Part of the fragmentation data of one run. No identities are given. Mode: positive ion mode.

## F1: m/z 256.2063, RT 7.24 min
75.090|100
114.153|100
237.232|96
159.143|91
195.078|91
226.133|89
254.171|89
118.094|80
158.980|80
231.118|80
245.002|78
231.021|63

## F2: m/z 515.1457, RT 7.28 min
482.308|100
513.358|100
378.337|71
144.930|58
142.938|57
315.007|56
435.359|56
350.071|53
483.532|45
190.058|44
139.887|42
413.164|40
512.809|39
513.617|39
210.114|38
435.297|38
448.198|38
95.089|37
486.310|37
311.303|36
113.059|36
173.081|35

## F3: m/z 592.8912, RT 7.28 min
311.291|100
589.415|82
177.113|81
591.381|76
383.809|71
312.299|67
570.683|67
445.284|66
560.260|64
581.553|60
584.777|60
354.227|57
494.829|56
557.076|56
117.091|55
209.132|53
589.362|53
254.140|52
276.140|52
288.192|52
591.180|51
320.676|49

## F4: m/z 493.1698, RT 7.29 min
413.321|100
414.329|15
415.326|11
460.805|10
491.344|9
167.113|8
490.307|8
342.150|7
359.036|7
461.288|7
94.884|7
455.295|7
404.023|6
491.285|6
440.506|6
311.296|6
391.340|6
469.284|5
314.005|5
409.178|5
156.016|5
180.895|5

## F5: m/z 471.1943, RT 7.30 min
391.340|100
392.346|23
195.121|19
393.344|18
468.788|14
133.086|13
347.333|13
298.274|12
380.907|12
173.993|12
134.015|12
138.921|12
285.278|12
388.219|11
222.257|11
469.386|11
468.295|11
97.032|10
468.541|10
265.182|10
206.019|10
290.077|10

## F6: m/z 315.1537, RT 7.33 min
313.365|100
107.052|29
313.182|29
298.319|28
313.294|28
107.960|24
311.058|24
313.175|23
275.255|22
207.871|22
313.271|22
151.188|20
201.133|20
258.248|20
313.209|20
239.241|19
198.991|19
312.374|19
312.213|17
304.367|8
312.259|7
313.325|5

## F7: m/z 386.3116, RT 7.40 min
368.388|100
338.381|61
194.998|38
369.391|37
95.084|33
364.164|33
338.345|32
239.993|29
384.194|28
339.385|26
97.100|25
298.911|24
350.385|24
341.117|22
109.100|22
169.025|22
342.162|21
361.197|20
198.933|19
321.048|19
344.869|17
384.380|17

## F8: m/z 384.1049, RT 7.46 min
272.068|100
368.388|76
341.077|68
149.010|64
319.197|64
233.941|55
283.337|55
365.720|55
343.090|53
146.109|51
169.190|51
247.017|51
247.076|51
311.733|51
381.216|48
127.046|47
187.795|47
369.395|47
125.129|45
323.234|45
110.100|43
323.710|43

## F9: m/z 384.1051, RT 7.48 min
272.066|100
217.112|78
273.081|65
368.392|64
291.049|55
321.223|55
327.750|55
193.045|54
290.085|53
312.373|53
339.353|53
179.105|51
142.876|50
363.403|50
259.931|49
273.099|49
273.125|47
345.213|47
202.919|46
273.964|46
377.039|45
296.180|44

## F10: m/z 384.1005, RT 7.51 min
368.383|100
272.071|81
335.873|75
340.707|70
301.968|64
317.015|62
155.099|56
382.336|56
324.807|51
381.208|49
324.366|48
381.302|46
382.441|41
328.858|14

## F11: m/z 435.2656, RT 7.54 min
239.149|100
127.156|65
177.114|46
350.152|46
240.166|43
433.742|39
418.345|38
374.179|37
340.021|33
217.122|32
221.136|30
197.231|29
225.128|29
285.279|29
330.321|29
326.815|28
331.305|27
416.337|27
415.343|23
433.253|21
343.151|20
433.336|19

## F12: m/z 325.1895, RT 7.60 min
135.007|100
206.990|91
302.180|91
278.041|87
266.121|85
267.281|85
193.194|83
285.285|83
325.193|41
230.778|33
147.073|11
282.264|11

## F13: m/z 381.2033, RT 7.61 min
151.182|100
98.986|87
296.201|85
335.907|80
216.146|69
378.340|69
317.151|67
355.370|62
379.359|62
282.946|60
183.105|58
324.320|58
338.252|55
313.208|51
379.270|49
318.236|42
355.141|38
193.850|22

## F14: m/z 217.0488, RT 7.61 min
84.057|100
75.075|96
215.096|96
205.102|91
185.127|82
131.833|79
125.151|74
120.079|72
131.003|70

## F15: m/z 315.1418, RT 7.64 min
135.009|100
313.214|98
241.919|63
225.054|62
171.042|59
246.806|59
152.157|54
194.994|53
108.849|52
172.952|52
313.367|52
225.000|44
296.713|44
131.889|43
315.146|42
310.732|25
146.854|23
227.007|19

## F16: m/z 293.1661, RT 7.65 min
160.133|100
142.126|32
273.215|19
140.114|18
158.113|18
237.018|18
161.137|15
114.127|14
291.197|13
202.985|13
132.145|12
191.964|11
159.970|10
110.887|8
276.145|8
192.055|4

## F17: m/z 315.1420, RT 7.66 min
233.928|100
293.934|81
313.165|69
101.060|62
273.736|61
267.166|56
313.211|53
149.057|49
313.358|44
229.214|42
272.260|42
126.073|39
312.362|29
204.255|26

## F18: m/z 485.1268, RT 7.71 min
142.939|100
483.328|97
135.057|86
287.139|77
159.114|70
305.148|70
465.260|68
357.034|64
195.129|62
255.959|62
482.258|62
483.285|61
405.289|58
443.398|56
156.890|55
474.659|53
271.199|50
323.214|50
483.381|50
480.482|49
244.789|47
445.143|47

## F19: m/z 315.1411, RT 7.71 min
313.214|100
226.877|67
302.065|61
151.117|57
313.119|52
313.365|51
230.113|48
252.931|48
231.077|46
312.364|38
274.888|35
205.263|34
259.018|24

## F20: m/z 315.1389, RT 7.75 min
315.141|100
106.943|76
313.375|66
313.252|61
257.155|57
256.120|55
249.922|53
231.193|45
181.153|38
219.123|32
168.025|31
216.937|23
218.179|19

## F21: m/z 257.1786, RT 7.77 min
117.089|100
173.156|79
102.990|50
215.207|44
255.184|41
101.097|37
103.082|36
187.180|36
178.929|36
134.050|34
239.238|34
125.093|33
204.948|31
244.809|31
137.131|31
177.187|31
181.153|30
237.241|17
131.001|9

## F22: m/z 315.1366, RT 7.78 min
188.230|100
214.046|86
215.051|75
235.055|75
312.320|72
296.206|67
144.995|53
313.161|49

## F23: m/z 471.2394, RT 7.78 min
454.425|100
469.248|95
304.104|88
217.114|81
189.066|79
311.241|79
374.259|75
214.011|74
469.291|72
387.097|67
468.246|67
468.341|67
469.384|65
303.216|63
333.183|63
402.300|63
241.830|60
448.178|54
403.175|49
469.347|49
211.243|47
289.143|46

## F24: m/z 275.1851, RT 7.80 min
257.245|100
273.161|61
258.248|60
160.884|42
163.148|39
103.091|34
171.135|31
254.061|31
98.096|30
83.000|19
256.770|17

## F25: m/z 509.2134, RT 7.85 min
507.309|100
507.340|74
209.125|61
474.319|57
485.825|55
382.993|50
305.225|48
493.406|46
506.973|44
467.798|43
494.405|43
450.387|42
133.100|41
384.334|34
433.443|34
506.293|34
221.133|32
226.980|32
427.346|32
506.369|32
465.189|31
475.793|31

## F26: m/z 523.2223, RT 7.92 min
521.343|100
373.348|45
465.319|44
519.334|44
519.071|43
519.865|43
496.829|42
499.970|41
408.092|38
496.333|37
442.367|36
485.391|35
260.929|34
133.089|32
303.962|29
453.209|29
521.699|29
298.901|28
476.798|28
358.662|27
521.150|26
335.260|25

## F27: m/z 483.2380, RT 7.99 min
481.356|100
480.542|60
481.258|51
467.371|50
343.255|43
452.802|41
177.109|39
172.106|38
481.555|36
344.247|35
452.043|34
436.371|34
148.933|33
323.243|32
345.082|32
329.169|31
346.081|31
97.093|30
276.808|30
227.119|30
270.311|30
452.301|30

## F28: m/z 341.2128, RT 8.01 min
285.277|100
207.140|77
208.914|77
267.206|70
255.256|68
339.280|67
267.261|58
339.252|58
339.335|55
283.251|43
282.889|35
311.289|27
156.051|10

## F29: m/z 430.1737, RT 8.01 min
226.949|100
376.949|97
427.289|90
303.055|83
254.138|79
307.680|77
343.941|77
387.276|72
388.783|68
427.344|68
428.304|65
239.137|61
430.171|61
232.980|58
406.296|58
428.242|58
394.763|55
428.481|54
360.199|52
401.234|52
247.859|51
311.288|51

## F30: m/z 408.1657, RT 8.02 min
406.301|100
388.287|83
387.768|82
254.146|75
135.005|74
378.292|74
406.333|72
202.994|71
186.996|69
232.143|68
387.276|68
270.973|67
243.086|64
259.165|64
202.943|63
386.282|56
161.137|54
181.015|54
311.749|54
367.189|54
405.197|53
360.887|51

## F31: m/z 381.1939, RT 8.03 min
246.201|100
338.345|84
245.113|80
364.263|78
309.280|77
311.296|77
333.243|73
244.223|70
211.826|67
379.445|67
266.221|62
335.112|61
379.201|59
116.859|58
350.791|58
237.828|53
253.105|53
339.212|53
251.279|52
226.947|50
308.707|42
379.344|42

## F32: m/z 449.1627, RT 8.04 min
381.300|100
382.299|48
447.290|25
415.267|22
446.787|21
233.111|20
335.776|20
135.001|19
403.901|19
447.110|18
335.386|18
447.326|17
381.017|16
381.187|16
447.183|16
99.083|16
383.308|16
197.224|16
315.014|15
384.836|15
446.102|15
309.347|14

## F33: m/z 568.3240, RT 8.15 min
551.450|100
552.449|18
328.199|12
358.337|12
221.137|11
551.509|11
313.317|10
177.113|10
184.894|9
239.147|9
327.205|9
508.434|9
550.723|9
133.083|9
153.166|9
530.497|9
82.912|9
551.500|9
249.815|9
210.118|8
222.131|8
265.161|8

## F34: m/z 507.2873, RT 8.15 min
313.313|100
283.174|98
357.337|65
177.115|52
505.347|50
485.363|50
133.090|46
300.067|46
225.256|44
467.369|43
475.307|42
178.109|41
459.230|41
239.150|40
358.332|39
141.169|39
206.042|39
219.122|39
155.095|38
176.821|38
449.222|38
505.183|38

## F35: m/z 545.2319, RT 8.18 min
270.977|100
543.375|76
542.381|74
124.081|62
500.890|62
542.299|62
189.073|58
219.959|55
291.338|55
267.177|52
515.797|52
344.990|51
542.561|51
199.129|48
480.370|46
385.438|45
499.235|44
226.954|42
541.706|39
477.174|38
540.914|36
150.135|35

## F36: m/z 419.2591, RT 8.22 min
195.126|100
331.317|79
411.798|74
105.948|65
384.205|62
94.973|60
309.138|60
178.109|56
293.131|56
390.302|56
353.300|53
313.315|51
133.091|49
307.890|49
196.124|48
301.206|48
177.109|47
141.162|45
314.305|45
417.249|45
107.067|43
227.231|43

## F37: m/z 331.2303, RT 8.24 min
107.069|100
100.958|43
289.156|42
108.077|38
329.084|38
304.968|36
127.152|34
267.161|33
308.897|33
218.869|32
270.054|29
329.285|29
314.281|23
295.750|10

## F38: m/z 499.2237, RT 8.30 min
495.991|100
217.825|83
226.952|83
277.199|78
432.942|78
166.093|68
320.851|68
471.118|68
480.305|68
363.311|65
200.071|62
242.144|62
359.031|62
195.135|60
371.956|55
228.171|54
481.912|54
496.806|54
430.891|48
497.386|48
481.252|46
383.289|45

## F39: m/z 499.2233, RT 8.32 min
479.962|100
480.307|69
419.303|65
496.329|65
458.844|60
226.957|59
228.963|59
173.079|56
195.117|54
397.415|54
465.388|53
496.830|52
463.788|51
189.991|47
135.002|46
419.377|46
490.437|46
391.314|45
239.868|44
460.307|42
497.342|41
496.276|38

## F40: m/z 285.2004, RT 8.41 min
201.180|100
105.097|92
221.087|75
283.129|75
266.253|68
104.077|64
125.097|59
182.084|58
239.016|56
177.163|44
195.172|42
217.994|42
217.105|32

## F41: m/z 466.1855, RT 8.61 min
463.274|100
232.128|60
455.829|54
463.787|53
427.255|51
456.329|50
464.304|50
301.963|45
135.013|43
270.974|42
158.960|41
406.896|41
292.822|39
315.009|39
463.292|39
260.873|38
382.302|38
218.957|37
425.335|36
458.355|36
171.954|35
411.743|35

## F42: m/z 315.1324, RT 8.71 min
313.206|100
312.320|62
232.923|50
313.354|43
240.090|38
151.984|35
83.062|26
315.136|25
313.104|20
312.348|19
182.176|6

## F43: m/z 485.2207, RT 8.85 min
482.267|100
415.778|66
397.185|62
418.122|61
378.331|55
460.713|55
288.933|54
382.305|54
247.011|52
441.322|49
482.306|49
381.356|48
419.103|48
485.225|45
278.775|44
441.293|44
483.257|43
426.369|41
445.810|41
472.939|41
438.213|40
392.338|38

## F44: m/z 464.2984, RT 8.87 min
255.270|100
447.405|88
464.299|51
448.402|45
272.998|40
442.665|36
389.372|33
145.901|31
175.131|29
256.291|29
111.113|29
315.005|29
270.983|28
313.311|28
195.112|26
117.094|25
197.222|25
447.749|25
127.148|24
212.238|24
459.804|24
199.231|23

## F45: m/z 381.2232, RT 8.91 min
244.924|100
107.969|98
379.335|98
379.169|89
378.712|87
164.869|83
335.293|83
243.945|79
174.041|75
253.135|75
264.020|74
377.439|70
319.290|66
379.204|64
314.998|60
226.950|58
295.009|58
267.969|57
247.015|53
348.107|49
378.754|45
376.334|28

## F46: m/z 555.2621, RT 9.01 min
485.798|100
96.082|90
552.340|90
553.632|87
280.970|85
553.431|85
135.043|75
440.893|75
173.074|69
286.942|69
529.398|69
315.014|67
354.999|66
517.304|64
468.185|62
551.625|62
150.975|61
352.921|61
216.917|59
262.996|59
518.839|59
534.520|59

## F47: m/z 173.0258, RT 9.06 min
171.069|100
148.977|96
132.066|92
159.101|87
129.984|85
154.059|81
171.106|74

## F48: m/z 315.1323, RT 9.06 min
313.205|100
315.134|52
187.063|50
154.801|42
206.956|41
245.062|39
278.073|35
299.150|33
172.995|31
304.345|31
240.181|30
135.004|28
303.058|28
161.095|28
247.889|27
271.877|20
313.310|17
257.894|15

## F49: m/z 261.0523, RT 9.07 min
259.080|100
156.027|83
145.923|59
259.118|54
110.013|51
181.059|38

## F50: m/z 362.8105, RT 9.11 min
226.951|100
361.141|54
129.072|36
294.945|35
207.980|34
361.222|34
173.088|28
228.962|28
361.111|27
158.959|27
227.950|25
361.051|23
297.234|22
314.849|18
360.360|18
217.126|17
206.928|13
348.886|4

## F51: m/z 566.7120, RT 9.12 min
362.930|100
226.950|89
191.063|70
121.016|69
499.162|68
134.021|66
432.873|64
268.832|62
407.120|61
363.932|58
430.902|58
563.686|58
295.966|55
359.046|54
312.984|53
518.955|53
364.935|51
432.070|50
445.235|50
467.736|50
291.223|47
184.898|46

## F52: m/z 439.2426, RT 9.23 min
437.235|100
371.153|45
426.232|37
348.171|32
256.298|32
242.289|29
425.016|29
225.910|28
427.226|27
437.092|27
313.246|26
253.981|24
355.111|23
366.800|23
439.237|23
437.358|22
337.224|21
362.332|21
370.276|19
410.373|19
394.803|17
403.277|17

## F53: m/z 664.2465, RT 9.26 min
661.446|100
661.458|86
158.970|80
498.905|69
315.000|61
660.915|61
596.978|60
660.659|60
591.418|58
450.932|57
379.902|56
430.916|56
446.880|55
394.344|54
288.913|51
333.961|51
467.351|51
655.295|51
528.859|50
270.971|49
214.219|48
396.925|48

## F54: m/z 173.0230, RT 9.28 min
147.059|100
148.981|97
133.930|95
156.011|88
158.128|85
109.989|73
158.972|65

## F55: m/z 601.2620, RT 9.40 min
598.406|100
129.989|93
135.005|88
571.404|88
355.959|82
599.342|82
599.471|82
465.919|78
451.185|76
464.906|75
599.510|70
401.811|67
274.942|66
598.361|66
353.029|63
534.953|63
304.951|61
430.912|61
597.918|61
132.023|60
435.748|60
566.393|60

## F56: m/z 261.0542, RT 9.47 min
259.080|100
194.887|70
193.966|49
245.980|43
259.131|43
191.998|41
173.088|34

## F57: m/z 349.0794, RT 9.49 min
218.183|100
160.133|98
279.174|91
307.259|87
347.183|87
102.091|78
347.136|67
331.264|62
341.273|24

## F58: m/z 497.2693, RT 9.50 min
494.566|100
495.566|51
226.950|35
362.922|14
242.282|11
158.962|9
271.322|8
270.317|8
473.235|8
286.307|7
494.152|7
467.298|7
146.174|6
256.300|6
454.224|5
128.061|5
437.249|5
455.336|5
494.232|5
494.272|5
327.930|5
347.725|5

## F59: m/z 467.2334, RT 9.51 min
135.003|100
265.962|98
431.794|94
328.954|73
140.144|72
374.915|67
273.061|64
464.326|64
465.351|62
242.287|58
409.300|56
333.906|55
310.007|53
465.308|53
284.764|50
465.240|45
103.030|39
381.303|39
465.519|30
444.124|22
227.177|19
464.738|17

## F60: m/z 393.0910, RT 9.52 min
345.103|100
344.198|91
350.658|91
391.195|78
270.980|69
391.102|69
256.900|59
280.896|57
236.842|56
193.985|54
389.475|20
207.974|17

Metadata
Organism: Homo sapiens
Acquired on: maXis
This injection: material: skin swab; extract: ethanol-water (1:1); method: electrospray ionization (positive), C18 reverse phase, maXis Impact; clinical group: healthy
Title: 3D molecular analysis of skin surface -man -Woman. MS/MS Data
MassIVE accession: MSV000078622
